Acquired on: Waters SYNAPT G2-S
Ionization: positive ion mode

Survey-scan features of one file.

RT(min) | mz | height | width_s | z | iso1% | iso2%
9.44 | 839.706 | 4.3e2 | 7 | - | - | -
9.44 | 712.608 | 4.3e2 | 36 | - | - | -
9.44 | 856.687 | 4.2e2 | 49 | - | - | -
9.44 | 843.679 | 4.1e2 | 10 | - | - | -
9.44 | 777.550 | 4.0e2 | 10 | - | - | -
9.44 | 813.633 | 3.9e2 | 24 | - | - | -
9.44 | 773.665 | 3.9e2 | 10 | - | - | -
9.44 | 507.324 | 3.8e2 | 14 | - | - | -
9.46 | 703.547 | 6.8e2 | 36 | - | - | -
9.46 | 505.183 | 6.7e2 | 27 | - | - | -
9.46 | 891.668 | 5.5e2 | 14 | - | - | -
9.46 | 633.509 | 5.2e2 | 8 | - | - | -
9.46 | 698.588 | 4.3e2 | 8 | - | - | -
9.46 | 675.513 | 3.9e2 | 22 | - | - | -
9.47 | 820.650 | 2.4e3 | 20 | 1 | 58 | 17
9.47 | 493.349 | 1.0e3 | 14 | 1 | 28 | -
9.47 | 839.289 | 7.2e2 | 15 | 1 | 42 | -
9.47 | 582.458 | 7.1e2 | 7 | - | - | -
9.47 | 863.641 | 6.5e2 | 8 | - | - | -
9.47 | 823.313 | 6.2e2 | 39 | 1 | 64 | -
9.47 | 747.554 | 6.0e2 | 14 | - | - | -
9.47 | 817.656 | 5.4e2 | 5 | - | - | -
9.47 | 841.664 | 5.1e2 | 18 | - | - | -
9.47 | 761.606 | 4.7e2 | 24 | - | - | -
9.47 | 827.636 | 4.4e2 | 16 | - | - | -
9.47 | 539.357 | 4.4e2 | 26 | - | - | -
9.47 | 782.720 | 3.8e2 | 25 | - | - | -
9.47 | 787.679 | 3.8e2 | 12 | - | - | -
9.49 | 283.263 | 2.0e3 | 4 | - | - | -
9.49 | 818.621 | 1.9e3 | 9 | 1 | 73 | -
9.49 | 919.708 | 7.8e2 | 8 | 1 | 45 | -
9.49 | 776.633 | 7.3e2 | 12 | - | - | -
9.49 | 841.582 | 7.1e2 | 9 | 1 | 68 | -
9.49 | 665.496 | 6.1e2 | 13 | - | - | -
9.49 | 483.371 | 5.9e2 | 6 | - | - | -
9.49 | 680.490 | 5.6e2 | 12 | - | - | -
9.49 | 717.504 | 5.4e2 | 30 | - | - | -
9.49 | 768.547 | 5.2e2 | 8 | 1 | 62 | -
9.49 | 812.575 | 5.2e2 | 5 | - | - | -
9.49 | 724.514 | 5.1e2 | 13 | - | - | -
